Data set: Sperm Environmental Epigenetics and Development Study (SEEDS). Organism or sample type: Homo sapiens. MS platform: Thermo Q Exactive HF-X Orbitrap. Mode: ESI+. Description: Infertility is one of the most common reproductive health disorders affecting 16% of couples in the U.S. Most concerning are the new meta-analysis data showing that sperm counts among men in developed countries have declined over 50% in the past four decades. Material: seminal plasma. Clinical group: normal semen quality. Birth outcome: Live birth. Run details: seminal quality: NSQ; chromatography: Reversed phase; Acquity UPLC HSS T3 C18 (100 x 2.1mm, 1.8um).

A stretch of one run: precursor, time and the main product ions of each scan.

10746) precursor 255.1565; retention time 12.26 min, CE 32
   mass/charge              I
-----------------------------
      255.1569            100
       84.9598              6
      222.9938              2
      213.0110              2
      241.0481              2
      240.9375              1
      208.9789              1
      194.9992              1
      139.0728              1
      240.9997              1
      227.0262              1
      225.0426              1
      196.9194              1
      223.0650              1
      164.9893              1
       80.9475              1
      226.9827              1
      211.0276              1
      231.0210              1
      171.1162              1
      157.1015              1
      243.0185              1

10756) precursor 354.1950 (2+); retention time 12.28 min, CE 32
   mass/charge              I
-----------------------------
       50.3173            100
      529.7526             89
       89.1300             86
      109.6705             84
      219.0981             81
       67.4272             77
      160.3140             77

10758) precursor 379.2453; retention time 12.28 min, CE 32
   mass/charge              I
-----------------------------
      379.2481            100
      361.2487              8
      199.0650              2
      343.2336              1
      302.8332              1
      127.9857              1

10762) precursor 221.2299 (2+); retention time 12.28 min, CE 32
   mass/charge              I
-----------------------------
      129.1382            100
      112.1122             54
      163.0055             51
      175.0060             49
      203.2237             39
       57.0702             27
      161.0130             24
       84.9599             20
       71.0859             18
      144.9959             18
       95.0859             18
      207.0151             17
      102.1153             17
      296.2982             15
       93.6018             14
      146.1670             13
      118.9803             12
       81.0703             12
       85.1011             12
      160.9872             11
       90.9769             11
       99.0814              9

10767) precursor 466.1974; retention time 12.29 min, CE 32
   mass/charge              I
-----------------------------
      466.1931            100
      304.1167             17
      406.1756             13
      285.1231             10
      301.6853              7
      302.8122              7

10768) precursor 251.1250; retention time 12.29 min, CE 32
   mass/charge              I
-----------------------------
      251.1252            100
      173.0110             85
      206.9796             82
       98.9846             72
      161.0112             56
      236.9919             54
      188.9694             53
      218.9789             33
      219.0180             30
       84.9596             27
      219.0571             27
      143.0001             26
       80.9482             24
      158.9943             20
      155.0020             19
      209.1281             19
      116.9848             18
       99.0801             17
      192.9621             16
      181.1031             15
      161.0437             13

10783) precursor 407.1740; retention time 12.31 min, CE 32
   mass/charge              I
-----------------------------
      345.1735            100
      363.1842             27
      407.1733             13
      183.0332              9
      165.0221              6
      185.0485              4
      237.1179              4
      327.1615              3
       56.9652              3
      377.2037              3
      167.0380              3
      389.1607              2

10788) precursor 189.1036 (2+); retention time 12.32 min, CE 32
   mass/charge              I
-----------------------------
      124.9290            100
      142.9397             80
       84.9596             60
      173.0901             47
      133.0655             22
       81.0701             20
      289.1133             18
       56.9653             18
      160.1020             17
      182.0965             17
      161.0975             16
      119.0863             14
      133.1013             13
      143.0866             13
      145.1027             12
      307.1223             11
      105.0704             11
      241.0753             11
      303.1289             11
      147.0813             10
      104.9487             10
      171.1171             10

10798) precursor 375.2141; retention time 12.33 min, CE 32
   mass/charge              I
-----------------------------
      375.2179            100
      357.2065              4
      313.2396              4
      262.8880              1
      140.0288              1
      174.1923              1
       90.0293              1

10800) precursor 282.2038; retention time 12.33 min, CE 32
   mass/charge              I
-----------------------------
      250.1777            100
      282.2056             69
      253.8798              3
       84.9595              2
      250.1161              2

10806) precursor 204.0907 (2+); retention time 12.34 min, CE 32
   mass/charge              I
-----------------------------
      189.9762            100
      175.9612             82
      190.9964             80
      143.9731             76
      126.0550             67
       84.9596             46
      125.9618             43
      157.9509             36
      134.0596             32
      187.9781             30
      139.9405             25
      161.9842             25
      138.0558             23
      172.9862             20
      158.1161             18
       72.9373             17
      102.9480             16
       84.0453             16
      112.9564             16
       56.8833             15

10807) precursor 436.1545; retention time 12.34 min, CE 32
   mass/charge              I
-----------------------------
      360.1398            100
       55.9348             55
      307.8037             26
      386.1341             24
      152.9979             22

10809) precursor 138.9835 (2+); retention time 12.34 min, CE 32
   mass/charge              I
-----------------------------
       53.5047            100

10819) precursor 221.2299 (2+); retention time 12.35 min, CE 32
   mass/charge              I
-----------------------------
      174.0984            100
      183.1037             89
      129.1387             56
      112.1120             31
       81.0697             28
      163.0063             26
      175.0060             24
      203.2229             23
      243.0905             23
      165.0924             23
      174.5998             23
       57.0701             20
      183.6050             19
       95.0854             16
      196.0935             13
      190.1120             12
      123.1164             12
      192.1085             11
       84.9595             11
      109.1012             11
      181.1067             11
      291.1278             11

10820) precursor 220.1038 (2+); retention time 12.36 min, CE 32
   mass/charge              I
-----------------------------
      174.0988            100
      174.0125             81
      206.0177             81
       99.0808             63
      183.1039             63
      163.0084             51
      165.0938             49
      175.0064             47
      243.0887             43
       84.9597             41
      163.9779             38
      161.0132             38
       82.2858             37
      202.1306             35
      173.9695             34
      145.9684             33
       88.7930             31
       83.4383             28
       90.8300             25

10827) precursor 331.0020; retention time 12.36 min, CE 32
   mass/charge              I
-----------------------------
       98.9842            100
      176.9892             18
      174.9922              8
      313.1793              4
      252.9973              3
      100.9885              3

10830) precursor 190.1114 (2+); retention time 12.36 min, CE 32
   mass/charge              I
-----------------------------
      174.0985            100
       84.9600             80
      143.9731             48
      158.0137             47
      183.1031             42
      165.0925             33
      161.9838             32
      176.0234             31
       81.0702             28
      125.9616             26
      174.6005             18
      126.9262             17
      143.9396             17
      243.0918             17
      148.0640             15
      181.1077             15
      101.0600             14
      157.9852             13
      291.1264             11
      144.9371             11
       56.9652             11
      134.0673             10

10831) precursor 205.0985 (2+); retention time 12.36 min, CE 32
   mass/charge              I
-----------------------------
      190.9968            100
      191.9722             91
      177.9571             77
      145.9665             63
      159.1168             41
      149.0237             38
      187.1123             35
      127.9567             35
      159.9453             34
      145.1015             28
      172.9846             27
      177.0428             26
      163.9778             22
       84.9595             20
      107.0494             19
      105.0696             18
      177.1274             17
      174.0976             16
      119.0852             14
      121.0647             14
      131.0851             14
      141.9352             13

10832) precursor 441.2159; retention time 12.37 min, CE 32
   mass/charge              I
-----------------------------
      347.1892            100
      409.1886             26
      365.2012             16
      391.1709              4
      427.2007              4
      329.1796              3
      129.1395              2
      112.1109              2
      379.2162              2
      296.2944              2

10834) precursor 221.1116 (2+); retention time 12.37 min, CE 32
   mass/charge              I
-----------------------------
      174.0984            100
      129.1385             85
      183.1037             83
      163.0061             42
      203.2225             36
      112.1128             35
       81.0698             31
      175.0052             30
      165.0937             26
       57.0709             24
      161.1349             23
       95.0867             22
      107.0867             21
      243.0932             20
       93.0710             19
      161.0136             19
      119.0868             18
      123.0459             17
      109.1023             17
      190.1145             15
      203.1474             15
      296.2984             15

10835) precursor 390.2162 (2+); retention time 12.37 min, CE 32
   mass/charge              I
-----------------------------
      347.1913            100
      318.1277             34
      291.2292             26
      372.1435             25
      409.1890             23
       60.0810             16
      365.2014             15
       81.0700             13
       55.9348             12
      309.2417             11
      347.1040             10
      376.1895             10
       67.0544              9
       95.0857              8
      348.1965              8
       72.9375              8
      408.1729              8
      268.0391              6
      358.1910              6
      334.1347              6
      175.1490              6
      378.3846              6

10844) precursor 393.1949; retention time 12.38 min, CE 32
   mass/charge              I
-----------------------------
      331.2247            100
      375.1841             36
      357.1734              9
      305.1840              8
      267.0905              7
      223.0638              5
      379.2075              4
      249.0804              3
      349.2328              3
      321.1360              3
      303.1640              2
      241.0745              2
      285.1013              2

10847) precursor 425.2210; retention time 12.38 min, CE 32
   mass/charge              I
-----------------------------
      393.1951            100
      375.1848             40
      411.2052             37
      357.1743             11
      267.0909              9
      305.1837              9
      331.1554              8
      241.0743              5
      285.1008              5
      223.0633              4
      249.0827              3
      425.2188              3
      349.1652              2
      323.1819              2
      303.1642              2
      225.0810              2
      243.0913              2

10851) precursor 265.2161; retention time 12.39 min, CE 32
   mass/charge              I
-----------------------------
       81.0700            100
       95.0856             89
       67.0544             74
      109.1014             37
      123.1169             31
      137.1326             27
      135.1169             26
      121.1013             26
      107.0857             22
       93.0700             21
      159.1171             15
      163.1124             15
      209.1346             15
      149.0966             14
      149.1330             14
      131.0857             13
      195.1386             12
      177.1277             12
      247.2057             12
       79.0543             11
      229.1956             11
      173.1326             11

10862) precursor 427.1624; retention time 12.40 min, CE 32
   mass/charge              I
-----------------------------
      395.1679            100
      413.1850             45
      377.1950             33
      391.1572              9
      394.1978              8
      409.1768              7
      359.1808              7
      393.1929              7
      307.0986              7
      373.1461              6
      251.0382              6
      323.1354              6
      187.0073              5
      307.1840              5
      269.0460              5
      333.1601              4
      172.9911              4
      321.1334              4
      191.0029              3
      363.1409              3
      375.1835              3
      167.0151              3

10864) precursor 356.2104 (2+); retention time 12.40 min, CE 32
   mass/charge              I
-----------------------------
      375.1839            100
      393.1947             84
      305.1779             31
       81.0701             18
      376.1862             15
      265.2164             15
      301.2147             14
      394.1986             14
       95.0854             14
       67.0544             13
      319.2271             11
      109.1014              8
      323.1908              6
      123.1169              6
       93.0699              6
      289.2161              6
      303.1660              5
      331.1538              5
      159.1179              5
      277.0745              5
      131.0858              5
      135.1167              5

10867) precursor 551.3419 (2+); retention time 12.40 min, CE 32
   mass/charge              I
-----------------------------
      393.1948            100
      356.2110             98
      375.1841             87
      301.2155             33
      356.7122             32
      729.4240             24
      319.2273             23
      711.4150             19
      265.2161             18
      411.2052             16
      305.1795             15
      747.4374             15
      394.1985             14
      357.1716             12
      376.1857             12
       95.0855             10
       81.0701              9
      730.4265              9
      337.2383              9
      275.1986              7
      712.4228              7
      289.2190              7

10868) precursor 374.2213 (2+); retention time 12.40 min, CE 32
   mass/charge              I
-----------------------------
      393.1940            100
      356.2117             24
      265.2149             18
      305.1799             17
      301.2163             16
      411.2073             16
      319.2270             15
      394.1974             14
       81.0699             13
      357.1716             12
       95.0859             10
      356.7122              8
       67.0543              8
      376.1920              7
      159.1165              5
      109.1012              5
      289.2166              5
      135.1173              5
      275.2025              5
      177.1282              5
      302.7938              5
      267.0888              5

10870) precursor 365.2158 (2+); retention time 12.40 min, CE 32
   mass/charge              I
-----------------------------
      393.1943            100
      375.1842             93
      301.2169             29
      333.2433             26
      305.1778             23
      265.2163             19
      356.2103             19
      319.2303             16
       81.0700             16
      394.1974             15
      376.1833             14
       95.0854             14
       67.0542             12
      357.1739             10
      109.1007             10
      356.7133              9
      305.2477              8
       93.0696              8
      289.2145              7
      149.1316              7
      131.0860              6
      275.1998              6

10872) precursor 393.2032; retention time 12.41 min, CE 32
   mass/charge              I
-----------------------------
      375.1843            100
      305.1836             24
      357.1742             23
      267.0909             20
      331.2313             14
      223.0634             14
      379.2054             10
      241.0750              9
      249.0792              8
      285.1018              7
      303.1646              7
      321.1355              7
      225.0789              6
      243.0917              5
      153.0222              4
      323.1812              4
      185.0115              4
      170.9948              4
      181.0177              4
      167.0378              4
      339.1658              3
      277.0776              3

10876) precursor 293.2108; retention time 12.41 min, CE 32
   mass/charge              I
-----------------------------
      275.1997            100
      247.2051             47
       81.0699             36
      159.1173             34
      177.1277             30
       95.0860             26
       67.0544             26
      163.1120             25
       93.0703             25
      209.1157             24
      257.1883             23
      105.0701             22
      119.0858             22
      121.1011             22
       95.0492             18
      149.0969             18
      145.1010             18
      131.0854             18
      107.0857             17
      229.1954             17
       83.0855             16
      133.1013             16

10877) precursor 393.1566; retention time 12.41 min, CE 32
   mass/charge              I
-----------------------------
      375.1845            100
      357.1734             26
      305.1838             24
      267.0912             21
      223.0632             13
      379.2069             11
      241.0754             11
      331.2342             10
      285.1014             10
      249.0812              9
      303.1659              7
      321.1308              6
      243.0923              6
      225.0817              6
      323.1945              5
      170.9979              5
      153.0219              4
      181.0196              4
      167.0369              4
      277.0733              4
      319.1605              3
      247.1043              3

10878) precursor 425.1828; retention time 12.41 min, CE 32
   mass/charge              I
-----------------------------
      393.1950            100
      375.1846             42
      411.2053             36
      357.1733             10
      305.1825             10
      267.0912              8
      223.0634              5
      331.1529              5
      241.0742              5
      249.0840              4
      285.1013              4
      225.0797              2
      303.1655              2
      243.0894              2

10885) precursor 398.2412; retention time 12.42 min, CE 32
   mass/charge              I
-----------------------------
      398.2415            100
      381.1998              1

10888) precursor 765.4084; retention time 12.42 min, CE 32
   mass/charge              I
-----------------------------
      393.1573            100
      411.1677             41
      375.1467             17
      321.1356             11
      392.1606             11
      391.1551              8
      729.3900              6
      189.0064              6
      349.1310              5
      185.0118              5
      170.9957              5
      374.1501              4
      249.0391              4
      410.1691              4
      305.1061              4
      409.1677              3
      174.9903              3
      373.1395              3
      347.1481              3
      425.1860              3
      263.0524              3
      223.0647              3

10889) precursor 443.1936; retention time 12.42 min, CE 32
   mass/charge              I
-----------------------------
      393.1568            100
      411.1696             29
      375.1466             22
      321.1372             18
      185.0128              9
      189.0055              8
      349.1319              7
      174.9900              5
      170.9959              5
      397.1798              5
      249.0415              5
      179.0376              4
      203.0233              4
      166.9998              4
      169.0143              4
      165.0202              3
      140.9856              3
      157.0162              3
      305.1038              3
      211.0250              3
      263.0576              3
      129.1383              3

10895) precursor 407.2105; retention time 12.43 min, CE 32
   mass/charge              I
-----------------------------
      393.1947            100
      375.1844             92
      305.1823             17
      407.2078             12
      357.1748             12
      376.2590             11
      323.1937              6
      241.0726              5
      389.1588              4
      390.1657              4
      331.1598              3
      243.0913              3
      277.0735              3
      295.0848              3
      303.1656              3
      223.0641              2
      225.0789              2

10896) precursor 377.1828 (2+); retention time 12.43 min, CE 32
   mass/charge              I
-----------------------------
      114.2741            100
      131.6096            100
      359.2124             96
      181.5551             93

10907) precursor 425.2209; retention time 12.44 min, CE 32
   mass/charge              I
-----------------------------
      393.1952            100
      375.1844             39
      411.2053             38
      357.1748             10
      305.1835              9
      267.0908              8
      223.0641              4
      285.1000              4
      331.1520              4
      241.0739              4
      249.0824              3
      323.1851              2
      243.0921              2

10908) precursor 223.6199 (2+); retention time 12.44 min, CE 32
   mass/charge              I
-----------------------------
      216.6121            100
      207.6068             94
      217.1136             21
      208.1083             18
      223.6201             14
      226.0433             10
      227.0234              6
      207.0321              4
      348.1593              4
       57.0701              3
      200.0960              2
      187.5910              2

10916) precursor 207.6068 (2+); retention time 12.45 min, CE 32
   mass/charge              I
-----------------------------
      192.9705            100
      178.9576             97
      146.9680             73
      216.6116             71
      146.9962             62
       84.9596             57
      207.6061             50
       99.0808             47
      175.9870             46
      128.9577             43
      160.9473             40
      174.9939             30
       72.9375             29
      145.9660             29
       90.9479             29
      157.9683             28
      179.9577             28
      164.9785             25
      147.9919             24
      102.9478             24
       89.9399             22
       55.9351             21

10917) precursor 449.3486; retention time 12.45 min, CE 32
   mass/charge              I
-----------------------------
       74.0964            100
      376.2595             15
      449.3488              5
      414.2094              3

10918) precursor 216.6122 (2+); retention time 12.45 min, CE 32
   mass/charge              I
-----------------------------
       99.0806            100
      189.0211             74
      202.9634             35
      186.9686             22
      216.6119             22
      207.6067             21
      209.1246             20
      188.9660             19
      188.0242             17
      161.0965             16
      189.1250             15
      185.0652             14
      189.0925             14
       73.0651             12
      174.9299             11
       95.0482             11
      209.6194             10
       58.9603             10
      171.0070             10
       70.9573              9
       72.9367              9
      206.9756              9

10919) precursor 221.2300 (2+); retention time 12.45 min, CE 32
   mass/charge              I
-----------------------------
      129.1387            100
      112.1119             57
      163.0056             53
      203.2242             40
      175.0057             38
      296.2966             22
       84.9601             22
       57.0705             21
       93.6021             20
      161.1332             18
       95.0857             18
      161.0128             18
       71.0857             16
      102.1156             14
      144.9958             14
       93.0700             14
       85.1017             14
      107.0860             14
       99.0805             13
       81.0700             13
      109.1019             13
      118.9807             13

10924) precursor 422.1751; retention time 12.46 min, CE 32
   mass/charge              I
-----------------------------
      376.2594            100
      377.2592             51
      320.1432             51
      390.1551             18
      408.1723              9
      302.1829              8
      372.1461              6
      294.0521              5
       72.9372              5
       57.0699              4

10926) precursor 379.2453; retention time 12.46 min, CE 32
   mass/charge              I
-----------------------------
      379.2453            100
      361.2342              9
      343.2245              1

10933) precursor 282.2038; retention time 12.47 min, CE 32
   mass/charge              I
-----------------------------
      250.1778            100
      282.2054             73
      250.2372              3

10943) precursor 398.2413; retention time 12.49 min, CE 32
   mass/charge              I
-----------------------------
      398.2414            100
       99.5522              1

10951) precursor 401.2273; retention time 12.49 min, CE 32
   mass/charge              I
-----------------------------
      401.2275            100
      339.1931              2
      383.2193              2
      357.2013              1

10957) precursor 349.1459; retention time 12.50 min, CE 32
   mass/charge              I
-----------------------------
      272.9825            100
      335.2066             49
      139.0148             41
      283.1157             32
       72.9373             24
      331.1395             23
      317.1998             18
      347.1339             16
      281.0989             15
      329.1218             15
      201.0374             13
       70.9577             12
      245.0490             12
      189.0368             10
       90.9475              8
      128.9643              8
      239.0471              8
       81.0698              8
      313.0178              8
      213.0368              7
      178.9798              7
       56.9423              7

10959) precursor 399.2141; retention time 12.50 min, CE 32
   mass/charge              I
-----------------------------
      381.2006            100
      337.1653             23

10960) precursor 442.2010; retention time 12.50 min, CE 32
   mass/charge              I
-----------------------------
      348.1480            100
      320.1430             91
      334.1762             32
      129.1395             30
      396.2159             29
      414.2238             22
      112.1118             21
      366.1599             20
      296.2950             20
      367.3660             18
      392.1689             17
      349.1456             14
      410.1795             14
      374.1602             13
      333.1723              8
      330.1445              8
      360.1952              7
      352.1863              7
      263.0762              6
       72.9374              6
      106.0184              5
      428.2012              5

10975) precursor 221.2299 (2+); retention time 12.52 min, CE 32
   mass/charge              I
-----------------------------
      129.1388            100
      163.0062             59
      112.1122             51
      175.0058             44
      203.2228             37
       84.9596             24
       57.0704             22
      161.0129             19
      144.9960             18
       95.0860             17
       85.1013             16
       93.6021             15
       71.0858             13
      118.9811             13
      160.9892             13
       81.0704             12
      207.0128             11
       99.0803             11
      109.1013             11
      102.1154             10
      296.2950             10
       90.9769              9

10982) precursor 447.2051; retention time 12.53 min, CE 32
   mass/charge              I
-----------------------------
      415.1804            100
      429.2228             97
      325.1456             54
       80.9476             47
      271.3197             41
      113.9577             35

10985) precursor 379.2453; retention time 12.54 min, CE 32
   mass/charge              I
-----------------------------
      379.2473            100
      361.2393              7
       54.9880              3

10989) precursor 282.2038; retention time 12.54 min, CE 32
   mass/charge              I
-----------------------------
      250.1784            100
      282.2062             95
      250.2382              5
       84.9599              4
      253.8803              3
      134.0954              2

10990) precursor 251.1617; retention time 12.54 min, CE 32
   mass/charge              I
-----------------------------
      251.1652            100
       98.9843             83
      173.0110             12
      206.9792             10
      161.0124              8
      174.9935              7
      236.9928              6
      188.9709              6
      218.9802              4
      191.0208              4
       80.9479              3
       84.9596              3
      143.0014              3
       99.0809              3
      219.0593              3
      191.0589              3
      139.0735              2
      146.9738              2

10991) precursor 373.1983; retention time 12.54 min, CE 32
   mass/charge              I
-----------------------------
      373.1963            100
      355.1788              4
      267.0903              2
      319.3172              1
      341.1247              1

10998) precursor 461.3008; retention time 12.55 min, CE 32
   mass/charge              I
-----------------------------
      363.2274            100
      418.2493             66
       72.9263             57
      131.1410             54
      134.9639             53

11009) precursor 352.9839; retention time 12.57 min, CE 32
   mass/charge              I
-----------------------------
      353.2299            100
      353.0152              1
      352.9820              1
      353.4318              1
